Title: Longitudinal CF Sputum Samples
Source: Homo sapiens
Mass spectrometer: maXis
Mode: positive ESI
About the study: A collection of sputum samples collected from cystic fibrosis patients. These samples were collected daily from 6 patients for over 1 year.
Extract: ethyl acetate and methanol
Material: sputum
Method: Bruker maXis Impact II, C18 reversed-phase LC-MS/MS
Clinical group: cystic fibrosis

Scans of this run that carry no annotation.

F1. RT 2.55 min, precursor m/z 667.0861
m/z = 623.0288; 622.0284; 621.9296; 558.0350; 540.0042; 475.9925; 329.9537; 246.9270
Abund = 18; 100; 5; 7; 17; 9; 7; 6

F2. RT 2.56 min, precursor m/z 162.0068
m/z = 145.0515; 127.0417; 119.0717; 117.0549; 110.9504; 101.0196; 97.0279; 87.0417; 84.9592; 75.0382
Abund = 25; 8; 11; 100; 9; 5; 8; 11; 40; 10

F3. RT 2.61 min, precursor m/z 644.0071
m/z = 644.0070; 622.0002; 613.0412; 603.1640; 537.2704; 500.8615; 488.0364; 484.9445; 472.9488; 460.8152; 446.8320; 386.8597; 272.9279; 135.0447
Abund = 100; 9; 10; 11; 13; 13; 9; 10; 11; 10; 9; 9; 10; 11

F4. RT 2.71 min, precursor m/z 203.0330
m/z = 181.0218; 180.0153; 178.9798; 174.0186; 162.0051; 158.1550; 153.0228; 144.9876; 143.9951; 117.0619; 97.9876; 89.0611; 84.9580; 77.0699
Abund = 14; 62; 8; 8; 100; 8; 8; 13; 30; 14; 9; 8; 16; 9

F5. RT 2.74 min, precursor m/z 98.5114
m/z = 96.0081; 88.0230; 87.0039
Abund = 100; 55; 84

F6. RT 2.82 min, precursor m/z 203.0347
m/z = 194.9801; 181.0175; 180.9950; 180.0173; 179.9891; 167.0719; 163.0582; 162.0083; 159.0794; 156.0679; 143.9957; 143.0037; 102.9710; 84.9562
Abund = 10; 12; 11; 59; 9; 9; 21; 100; 8; 10; 12; 10; 9; 10

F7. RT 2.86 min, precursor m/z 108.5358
m/z = 106.0336; 97.0230; 96.0081; 88.0233; 87.0014
Abund = 29; 26; 100; 42; 18

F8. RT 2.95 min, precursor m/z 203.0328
m/z = 185.1507; 184.0694; 181.0070; 180.0162; 170.0297; 162.0061; 160.9651; 146.0547; 144.0020; 136.9522; 133.9686; 117.0478; 102.9475; 84.9558
Abund = 13; 12; 12; 71; 12; 100; 12; 13; 30; 11; 16; 18; 11; 21

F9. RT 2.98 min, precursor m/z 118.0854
m/z = 118.0833; 106.0187; 99.0429; 94.0093
Abund = 100; 7; 12; 10

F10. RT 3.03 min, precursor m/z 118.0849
m/z = 118.0842; 116.0026; 113.9860; 99.0406; 97.0296; 75.0558
Abund = 100; 8; 7; 10; 8; 13

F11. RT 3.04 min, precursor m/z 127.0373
m/z = 127.0385; 109.0989; 109.0668; 109.0250; 109.0039; 99.0442; 96.9980; 84.9567
Abund = 100; 11; 14; 11; 10; 8; 16; 6

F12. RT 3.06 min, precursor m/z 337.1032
m/z = 337.0993; 299.1606; 278.9424; 269.9435; 256.9670; 256.0084; 254.9490; 222.1182; 218.0264; 204.1072; 181.0177; 131.0008; 125.0569; 120.0443
Abund = 100; 53; 43; 55; 59; 49; 53; 59; 41; 41; 71; 51; 49; 61

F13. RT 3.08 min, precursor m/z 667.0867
m/z = 624.0396; 623.0792; 623.0457; 623.0128; 622.7776; 622.0257; 615.0587; 540.0040; 521.0228; 477.9879; 438.8354; 423.9015; 413.9772; 245.8820
Abund = 11; 7; 7; 8; 5; 100; 6; 5; 5; 10; 6; 5; 11; 5

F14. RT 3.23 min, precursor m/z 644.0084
m/z = 644.0075; 628.7267; 605.7387; 601.0582; 486.8541; 480.8755; 444.7901; 396.8955; 288.0156; 285.0571; 227.0953; 207.0201; 181.0526; 129.0504
Abund = 100; 12; 20; 9; 9; 11; 12; 10; 11; 14; 16; 9; 12; 11

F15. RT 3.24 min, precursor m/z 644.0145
m/z = 644.0146; 582.4952; 561.6628; 546.7434; 530.8254; 473.9443; 468.9289; 405.0061; 392.8006; 360.8932; 297.0764; 288.9467; 185.0335; 167.1089
Abund = 100; 12; 9; 9; 9; 11; 9; 11; 11; 12; 18; 11; 9; 12

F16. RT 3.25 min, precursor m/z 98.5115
m/z = 96.0085; 88.0223; 87.0005; 81.0162
Abund = 86; 100; 52; 24

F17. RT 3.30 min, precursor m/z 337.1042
m/z = 337.1026; 334.8916; 316.9656; 314.9285; 259.0309; 252.8919; 252.0358; 237.0152; 221.1153; 218.9075; 203.1310; 203.1090; 175.9070; 95.0189
Abund = 100; 9; 9; 8; 11; 12; 11; 12; 9; 9; 9; 11; 11; 7

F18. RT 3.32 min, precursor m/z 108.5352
m/z = 106.0312; 105.0164; 104.0179; 97.0259; 87.0025
Abund = 100; 38; 39; 48; 23

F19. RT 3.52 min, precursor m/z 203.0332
m/z = 187.0450; 185.1113; 185.0663; 180.0150; 178.9734; 167.1072; 162.9962; 162.0083; 152.0157; 143.9983; 121.0993; 115.9975; 97.0272; 84.9550
Abund = 14; 12; 9; 50; 10; 10; 13; 97; 12; 100; 12; 18; 10; 16

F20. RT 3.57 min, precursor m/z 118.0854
m/z = 118.0842; 99.0411; 97.0308
Abund = 100; 8; 15

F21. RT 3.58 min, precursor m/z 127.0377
m/z = 127.0360; 114.0097; 109.0307; 102.9687; 99.0467; 86.0186; 84.9591; 81.0257
Abund = 100; 12; 22; 9; 8; 11; 26; 7

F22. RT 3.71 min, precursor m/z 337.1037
m/z = 337.1063; 314.9227; 296.0140; 295.8782; 294.9592; 267.8808; 265.0824; 257.0401; 238.9091; 234.9831; 232.9796; 221.1149; 190.9680; 149.0204
Abund = 100; 10; 11; 14; 10; 9; 14; 11; 11; 9; 9; 14; 13; 9

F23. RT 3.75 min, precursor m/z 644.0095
m/z = 644.0070; 640.0781; 531.9243; 501.5100; 432.0616; 425.7947; 396.7753; 386.8369; 290.0516; 289.7391; 289.1396; 250.9773; 177.1179; 129.0546
Abund = 100; 16; 10; 8; 7; 9; 9; 8; 11; 8; 9; 8; 17; 12

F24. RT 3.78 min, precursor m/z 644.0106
m/z = 609.0156; 598.9430; 556.9002; 545.2352; 545.1166; 535.9414; 517.4329; 512.7604; 450.8760; 447.7923; 342.8892; 324.9169; 321.8427; 245.0458
Abund = 51; 51; 86; 49; 51; 56; 53; 51; 67; 58; 51; 70; 58; 100

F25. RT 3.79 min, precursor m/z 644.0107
m/z = 644.0162; 546.8788; 540.1156; 530.6855; 523.1290; 503.6765; 466.9164; 462.8834; 448.8496; 416.9584; 413.1834; 296.9672; 293.0412; 267.9732
Abund = 100; 8; 9; 8; 8; 8; 13; 7; 9; 11; 7; 9; 12; 10

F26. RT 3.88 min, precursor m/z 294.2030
m/z = 278.1740; 277.1852; 276.1749; 275.2503; 239.1292; 233.9408; 222.1239; 221.1185; 203.1099; 192.0029; 175.0428; 162.9218; 161.0835; 108.0714
Abund = 6; 19; 30; 8; 7; 6; 7; 100; 15; 6; 7; 7; 10; 7

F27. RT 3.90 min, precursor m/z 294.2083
m/z = 294.2085; 256.2602; 254.8287; 247.0902; 239.1260; 228.9270; 222.1221; 221.1181; 203.1084; 185.1517; 165.0675; 161.0998; 161.0630; 89.0582
Abund = 29; 12; 14; 13; 19; 14; 29; 100; 35; 15; 14; 35; 12; 12

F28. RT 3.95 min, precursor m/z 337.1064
m/z = 337.1067; 333.8786; 311.9693; 299.1746; 292.9227; 277.8797; 277.1546; 276.0155; 257.9831; 180.9357; 147.0499; 137.0640; 86.0983; 85.0979
Abund = 100; 9; 9; 9; 9; 9; 8; 10; 9; 8; 8; 8; 12; 13

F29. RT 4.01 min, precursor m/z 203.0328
m/z = 203.0311; 196.0423; 191.0593; 184.0033; 180.0179; 179.9886; 163.0590; 163.0032; 162.0054; 160.9477; 143.9997; 117.0548; 99.0455; 84.9618
Abund = 14; 9; 15; 7; 100; 8; 14; 7; 50; 9; 29; 12; 10; 18

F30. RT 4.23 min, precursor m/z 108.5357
m/z = 106.0308; 97.0280; 96.0087; 87.0012
Abund = 87; 45; 84; 100

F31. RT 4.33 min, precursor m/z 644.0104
m/z = 644.0083; 636.3859; 599.3211; 430.8791; 394.8584; 318.9789; 280.1958; 279.1960; 278.1898; 233.1320; 192.0955; 191.0874; 167.0783
Abund = 22; 6; 4; 6; 4; 5; 8; 26; 100; 8; 7; 9; 6

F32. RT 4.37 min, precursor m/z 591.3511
m/z = 279.1942; 278.1901; 233.1328; 191.0832
Abund = 20; 100; 12; 5

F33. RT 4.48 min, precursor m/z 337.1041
m/z = 337.1056; 319.3233; 306.9201; 268.9974; 267.8824; 266.9570; 244.0461; 238.0306; 231.8501; 229.0891; 180.9243; 172.8801; 152.9486; 123.1159
Abund = 100; 12; 10; 9; 9; 12; 11; 12; 10; 19; 14; 11; 9; 11

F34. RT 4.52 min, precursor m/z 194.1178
m/z = 194.1199; 187.9924; 182.9711; 181.0515; 178.0844; 177.0570; 171.0148; 169.0106; 139.0369; 135.1781; 135.0427; 133.9730; 117.0909; 87.0451
Abund = 100; 11; 11; 8; 5; 8; 10; 6; 4; 13; 16; 4; 7; 8

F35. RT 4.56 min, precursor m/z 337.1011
m/z = 337.1037; 319.1682; 313.9243; 311.9888; 300.0620; 299.1706; 294.9462; 261.0289; 229.1076; 217.9350; 189.0041; 147.9721; 129.0505; 122.9842
Abund = 100; 10; 17; 14; 10; 10; 10; 10; 14; 10; 16; 10; 10; 11

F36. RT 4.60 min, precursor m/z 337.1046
m/z = 337.1035; 320.2944; 316.9962; 313.0315; 297.0078; 289.8682; 284.9487; 277.1426; 214.9246; 164.9807; 158.9971; 158.9627; 154.9714; 125.0928
Abund = 100; 8; 9; 13; 10; 15; 13; 10; 9; 8; 11; 8; 11; 12

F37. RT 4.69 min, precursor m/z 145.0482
m/z = 145.0472; 127.0405; 110.0551; 102.9615; 99.0408; 98.0967; 97.9894; 84.9585; 83.0176
Abund = 100; 34; 6; 11; 15; 7; 4; 38; 7

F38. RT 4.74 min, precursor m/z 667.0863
m/z = 623.0742; 623.0295; 622.0276; 621.9763; 558.0189; 540.0031; 539.9611; 477.9859; 455.9722
Abund = 5; 12; 100; 13; 5; 7; 4; 6; 5

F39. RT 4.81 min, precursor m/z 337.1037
m/z = 337.1032; 335.2563; 327.1717; 308.9783; 281.8959; 278.2107; 277.1842; 268.0220; 239.0009; 230.9719; 226.9302; 203.0269; 183.1467; 147.1154
Abund = 100; 15; 16; 10; 12; 11; 13; 10; 11; 11; 10; 9; 18; 12

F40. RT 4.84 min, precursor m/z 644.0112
m/z = 644.0076; 608.4472; 440.9253; 411.9951; 407.8521; 378.2451; 377.1257; 334.9309; 278.1769; 232.9218; 232.8705; 198.1237; 117.0915; 80.9479
Abund = 100; 10; 11; 9; 11; 11; 8; 9; 11; 9; 10; 17; 8; 9

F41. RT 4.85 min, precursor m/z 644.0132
m/z = 644.0179; 615.8568; 602.9370; 583.2963; 554.0150; 521.9370; 380.7342; 365.0659; 296.9390; 254.8726; 189.0702; 177.1072; 140.0707; 113.0592
Abund = 100; 11; 9; 11; 13; 10; 10; 14; 9; 9; 10; 11; 10; 12

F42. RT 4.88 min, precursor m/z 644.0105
m/z = 644.0034; 641.1981; 641.0538; 635.0013; 492.5482; 440.8672; 418.5079; 362.9102; 352.2050; 306.7650; 263.1744; 251.1665; 190.9898; 80.0539
Abund = 100; 15; 24; 14; 14; 15; 20; 15; 17; 13; 14; 14; 14; 13

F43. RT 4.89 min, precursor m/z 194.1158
m/z = 194.1158; 188.9510; 183.0105; 175.0359; 172.0106; 170.9788; 169.9914; 151.0697; 137.0565; 135.0485; 134.9603; 134.0129; 133.0997; 109.0888
Abund = 100; 10; 14; 8; 18; 13; 11; 12; 14; 11; 12; 10; 16; 10

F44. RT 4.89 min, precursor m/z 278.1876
m/z = 278.1898; 256.0457; 228.0664; 221.1157; 218.9135; 203.0898; 203.0579; 199.9904; 179.1104; 155.0876; 149.0224; 136.9287; 123.0393; 117.0693
Abund = 100; 11; 13; 19; 9; 11; 9; 11; 9; 9; 25; 11; 9; 10

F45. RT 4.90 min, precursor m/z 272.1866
m/z = 256.1572; 255.2408; 255.1555; 250.9040; 237.1495; 195.1366; 191.1490; 180.0222; 174.9099; 173.0129; 163.8549; 151.1428; 139.0683; 119.0159
Abund = 12; 10; 100; 6; 14; 26; 7; 9; 6; 6; 7; 7; 8; 6

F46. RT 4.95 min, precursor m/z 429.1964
m/z = 429.1964; 258.1486; 244.1731; 243.1598; 242.1597; 236.9668; 204.0412; 186.0894; 185.0844; 174.0812; 173.0811; 172.0763; 165.0868; 158.0938
Abund = 100; 19; 10; 11; 15; 6; 13; 19; 16; 8; 45; 26; 9; 6

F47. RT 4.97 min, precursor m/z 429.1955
m/z = 429.1962; 413.8848; 333.9255; 258.1464; 245.1750; 243.1744; 242.1549; 234.0347; 220.9277; 204.0391; 186.0909; 185.0792; 173.0854; 155.0211
Abund = 100; 14; 12; 20; 26; 11; 30; 13; 12; 10; 12; 21; 13; 12

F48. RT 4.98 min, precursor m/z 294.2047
m/z = 288.8084; 277.2701; 277.1753; 273.0093; 228.9627; 221.1215; 203.1050; 196.9931; 193.1382; 186.9600; 158.9260; 139.0066; 134.9666; 103.0268
Abund = 11; 12; 29; 11; 11; 100; 14; 14; 10; 14; 9; 12; 12; 10

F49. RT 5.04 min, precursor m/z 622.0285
m/z = 622.0293; 558.0139; 540.0016; 477.9857; 475.9940; 455.9931; 413.9771; 393.9762; 351.9590; 331.9515; 323.1102; 322.1035; 287.9450; 269.9371
Abund = 100; 3; 4; 4; 3; 2; 2; 3; 2; 3; 3; 15; 2; 2

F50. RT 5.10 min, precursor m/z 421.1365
m/z = 421.1357; 391.9078; 351.0566; 346.0396; 258.1529; 243.1553; 242.1868; 242.1543; 240.9428; 199.1067; 185.0815; 174.0582; 172.0729; 131.0283
Abund = 100; 6; 7; 6; 14; 9; 7; 28; 6; 6; 12; 6; 13; 8

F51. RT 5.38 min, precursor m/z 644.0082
m/z = 644.0109; 642.2335; 602.2874; 511.5558; 463.9961; 324.6987; 300.1814; 287.6860; 231.1216; 221.1417; 220.8071; 177.1162; 131.0702; 124.0787
Abund = 100; 15; 15; 19; 13; 19; 13; 16; 12; 21; 13; 25; 16; 12

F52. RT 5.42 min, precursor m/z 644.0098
m/z = 644.0095; 567.0325; 550.8318; 525.7319; 480.8880; 432.8849; 398.8612; 354.9676; 331.1397; 298.8776; 210.8490; 155.0978; 133.0853; 89.0578
Abund = 100; 26; 15; 12; 18; 16; 18; 12; 15; 13; 13; 11; 16; 16

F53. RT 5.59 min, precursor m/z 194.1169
m/z = 194.1147; 177.9761; 176.1066; 172.9796; 167.0844; 154.0832; 138.0663; 136.0074; 135.0411; 131.9482; 125.9571; 118.9204; 113.0471; 100.0739
Abund = 100; 8; 10; 11; 8; 11; 12; 12; 9; 11; 9; 7; 15; 9

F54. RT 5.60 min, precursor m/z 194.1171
m/z = 194.1185; 186.0660; 178.1334; 177.0578; 169.9928; 159.0135; 152.9456; 145.0516; 141.9689; 135.0332; 134.8845; 134.0099; 132.9857; 74.9289
Abund = 100; 7; 10; 7; 7; 10; 7; 8; 7; 8; 7; 7; 9; 8

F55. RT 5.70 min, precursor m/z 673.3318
m/z = 315.1423; 314.1381; 286.1062; 269.0995; 268.0964
Abund = 20; 100; 6; 16; 97

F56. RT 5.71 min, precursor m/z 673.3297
m/z = 359.1937; 315.1405; 314.1380; 286.1064; 269.0991; 268.0961
Abund = 5; 19; 100; 5; 12; 77

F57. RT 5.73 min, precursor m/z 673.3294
m/z = 359.1933; 315.1413; 314.1378; 286.1074; 269.0995; 268.0960
Abund = 5; 22; 100; 5; 15; 92

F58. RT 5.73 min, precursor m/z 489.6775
m/z = 489.6770; 388.1039; 343.1198; 342.1157; 335.0987; 334.0952; 333.1137; 328.1004; 319.0933; 316.0838; 314.0843; 298.0764; 269.0997; 268.0963
Abund = 100; 6; 6; 64; 4; 13; 17; 16; 4; 9; 7; 7; 4; 38

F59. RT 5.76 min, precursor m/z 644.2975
m/z = 337.1237; 336.1207; 315.1423; 314.1382; 286.1103; 269.0997; 268.0966
Abund = 6; 100; 9; 67; 7; 15; 86

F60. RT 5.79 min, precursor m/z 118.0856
m/z = 118.0844; 108.0137; 99.0381; 75.0555
Abund = 100; 7; 16; 5

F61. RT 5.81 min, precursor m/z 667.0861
m/z = 623.0328; 622.9291; 622.0297; 472.9957; 468.7124; 403.2462; 400.9392; 393.9702; 369.2314; 314.1269; 227.9179; 221.1366; 177.1148; 176.0440
Abund = 7; 7; 100; 6; 5; 7; 6; 10; 7; 6; 6; 11; 12; 6

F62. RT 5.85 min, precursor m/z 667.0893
m/z = 664.2119; 634.2182; 623.0314; 622.0298; 621.9482; 576.9964; 564.4445; 490.7926; 477.9777; 406.8557; 155.0981
Abund = 5; 5; 15; 100; 11; 4; 4; 5; 5; 4; 5

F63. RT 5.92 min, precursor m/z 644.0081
m/z = 644.0098; 581.5840; 563.2067; 555.6047; 531.7252; 525.6613; 494.9734; 462.9693; 454.8752; 430.9530; 344.8762; 237.0704; 157.0419; 102.0645
Abund = 100; 13; 10; 13; 17; 9; 12; 12; 13; 10; 10; 9; 9; 16

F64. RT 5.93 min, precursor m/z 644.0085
m/z = 644.0073; 614.7511; 610.9467; 601.7162; 591.6116; 548.1805; 521.0142; 465.9277; 386.7964; 357.7546; 336.1211; 332.9249; 157.0449; 89.0597
Abund = 100; 9; 12; 8; 12; 9; 8; 8; 10; 9; 8; 10; 8; 11

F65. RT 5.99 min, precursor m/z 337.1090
m/z = 337.1103; 335.2210; 274.9502; 263.9394; 259.2317; 243.0440; 228.1169; 227.0740; 223.9776; 221.1106; 211.0005; 195.0507; 183.1694; 135.9956
Abund = 100; 8; 13; 9; 9; 24; 9; 9; 8; 14; 10; 9; 12; 8

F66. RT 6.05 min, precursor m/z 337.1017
m/z = 337.1010; 319.9355; 308.8994; 297.8184; 277.1904; 250.9425; 221.1134; 203.0626; 202.0024; 175.1341; 165.1638; 149.1331; 131.0051; 127.0766
Abund = 100; 23; 21; 28; 39; 26; 45; 23; 21; 27; 30; 25; 21; 28

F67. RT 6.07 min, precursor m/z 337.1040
m/z = 337.1029; 322.9115; 312.8866; 310.9163; 308.9083; 294.9733; 290.9709; 275.0415; 270.8857; 221.1224; 202.8659; 176.0762; 154.9473; 83.0830
Abund = 100; 8; 8; 7; 11; 10; 11; 10; 15; 9; 10; 8; 8; 10

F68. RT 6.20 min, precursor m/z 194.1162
m/z = 194.1181; 188.9703; 176.0446; 171.9833; 169.9480; 168.1008; 167.0781; 134.0185; 133.0436; 109.0310; 74.9271
Abund = 100; 8; 10; 6; 8; 11; 6; 10; 8; 7; 5

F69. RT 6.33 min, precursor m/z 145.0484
m/z = 145.0474; 127.0363; 126.9983; 121.9608; 117.0570; 109.0372; 102.9687; 97.9919; 97.0277; 85.0158; 84.9590; 83.0486
Abund = 100; 8; 9; 4; 10; 12; 9; 8; 6; 8; 75; 9

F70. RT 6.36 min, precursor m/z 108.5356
m/z = 106.9732; 106.0328; 96.0125; 87.0020
Abund = 19; 100; 58; 47

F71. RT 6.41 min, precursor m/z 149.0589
m/z = 149.0583; 105.0315
Abund = 100; 7

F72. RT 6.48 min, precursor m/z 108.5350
m/z = 106.0292; 96.0100; 95.0109; 81.0755
Abund = 94; 85; 71; 100

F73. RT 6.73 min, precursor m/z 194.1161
m/z = 194.1158; 180.1044; 169.9872; 158.0195; 152.9438; 140.8997; 140.0285; 138.9061; 136.0801; 135.0478; 127.0380; 83.0129; 82.9426; 82.0244
Abund = 100; 7; 10; 12; 6; 9; 8; 8; 6; 16; 7; 7; 7; 9

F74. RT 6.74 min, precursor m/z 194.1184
m/z = 194.1153; 177.0588; 171.9617; 170.9887; 170.0051; 169.9821; 152.9688; 151.9819; 138.0658; 137.0809; 135.0458; 109.9572
Abund = 100; 10; 7; 9; 12; 9; 13; 12; 12; 9; 16; 12

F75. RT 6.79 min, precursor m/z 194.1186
m/z = 194.1157; 177.0980; 176.1104; 170.9420; 167.0692; 159.0280; 153.9707; 151.9768; 135.0379; 134.8891; 124.0862; 83.0223
Abund = 100; 11; 5; 11; 9; 13; 11; 5; 13; 11; 12; 9

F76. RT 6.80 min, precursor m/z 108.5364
m/z = 106.0326; 103.1400; 97.0269; 96.0083; 86.9986; 86.0055
Abund = 59; 51; 71; 100; 44; 49

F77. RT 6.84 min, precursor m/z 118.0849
m/z = 118.0840; 99.0452; 97.0268; 75.0438
Abund = 100; 17; 8; 8

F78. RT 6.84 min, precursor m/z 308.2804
m/z = 292.2545; 291.2494; 265.9561; 265.0757; 262.9796; 240.9107; 219.9677; 185.1867; 169.0832; 151.0889; 137.0087; 133.0729; 85.1005; 80.9483
Abund = 28; 100; 12; 12; 9; 10; 10; 12; 13; 9; 10; 12; 21; 12

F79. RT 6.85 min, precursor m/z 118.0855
m/z = 118.0841; 101.0545; 99.0408; 96.9915
Abund = 100; 6; 11; 6

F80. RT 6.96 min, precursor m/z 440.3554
m/z = 440.3569; 424.3394; 423.3318; 341.2363; 284.1814; 283.1791; 277.7144; 261.0299; 232.0977; 227.0299; 139.9982; 133.0800; 89.0619; 85.0974
Abund = 100; 22; 93; 19; 19; 15; 15; 17; 14; 13; 15; 22; 29; 18

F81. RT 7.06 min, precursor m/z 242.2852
m/z = 242.2829; 220.1432; 218.0031; 200.0835; 196.0931; 193.0154; 191.0244; 188.0222; 177.9746; 165.1244; 159.9638
Abund = 100; 8; 7; 10; 10; 10; 6; 4; 8; 6; 9

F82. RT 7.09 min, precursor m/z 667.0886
m/z = 655.5622; 623.0273; 622.0242; 558.0373; 541.0243; 540.0159; 520.4625; 502.8556; 391.9836; 368.7089; 351.9500; 349.9568; 265.9548; 169.1218
Abund = 5; 13; 100; 6; 5; 11; 4; 4; 5; 4; 5; 4; 4; 4

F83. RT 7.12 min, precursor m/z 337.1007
m/z = 337.0998; 331.2289; 320.2797; 312.8422; 288.8242; 267.8827; 256.1342; 249.1475; 243.2120; 225.0535; 177.1019; 154.9920; 141.1692; 82.9428
Abund = 100; 13; 12; 9; 11; 10; 12; 10; 12; 11; 11; 9; 10; 13

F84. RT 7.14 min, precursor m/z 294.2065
m/z = 277.1915; 267.1082; 239.1253; 235.9350; 221.1194; 219.0294; 209.0348; 208.9989; 201.0006; 175.0704; 161.1004; 133.0762; 109.1011; 98.9712
Abund = 33; 12; 32; 15; 100; 15; 19; 12; 15; 14; 27; 12; 17; 12

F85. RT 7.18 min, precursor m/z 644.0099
m/z = 644.0035; 642.4725; 611.5729; 610.9410; 601.8923; 585.8248; 536.7261; 533.3566; 442.9031; 384.9035; 301.9409; 230.9846; 221.1396; 172.9356
Abund = 100; 12; 12; 11; 10; 11; 13; 9; 9; 11; 14; 11; 12; 12

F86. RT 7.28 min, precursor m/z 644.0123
m/z = 644.0062; 596.0953; 586.7928; 577.0240; 535.2238; 503.1498; 502.3561; 478.9406; 435.9908; 390.9406; 314.7911; 239.1538; 183.0403; 96.9241
Abund = 100; 12; 11; 12; 12; 11; 11; 10; 11; 10; 11; 10; 11; 14

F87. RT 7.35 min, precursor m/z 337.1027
m/z = 337.1032; 335.0954; 319.2809; 313.6577; 310.0366; 292.8937; 276.8727; 274.2469; 239.2332; 221.1296; 193.9448; 193.0039; 182.9578; 141.1595
Abund = 100; 13; 23; 12; 10; 12; 10; 14; 13; 14; 10; 12; 15; 12

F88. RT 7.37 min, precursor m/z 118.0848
m/z = 118.0849; 106.0059; 103.0201; 100.0482; 99.0432; 98.0616; 94.0381; 76.9302
Abund = 100; 11; 8; 8; 12; 8; 3; 6

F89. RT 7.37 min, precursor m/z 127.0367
m/z = 127.0374; 116.0290; 109.0284; 108.8791; 98.0566; 84.9585; 83.0487
Abund = 100; 13; 16; 7; 10; 14; 12

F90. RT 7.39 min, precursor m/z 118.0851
m/z = 118.0852; 106.0415; 99.0421
Abund = 100; 10; 24

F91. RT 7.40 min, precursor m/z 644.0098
m/z = 644.0094; 635.7340; 599.7685; 555.6677; 553.9979; 544.8770; 489.1879; 471.2998; 462.9263; 402.8092; 391.8975; 290.9547; 136.0450; 102.0701
Abund = 100; 15; 10; 16; 10; 9; 9; 10; 15; 10; 19; 10; 12; 12
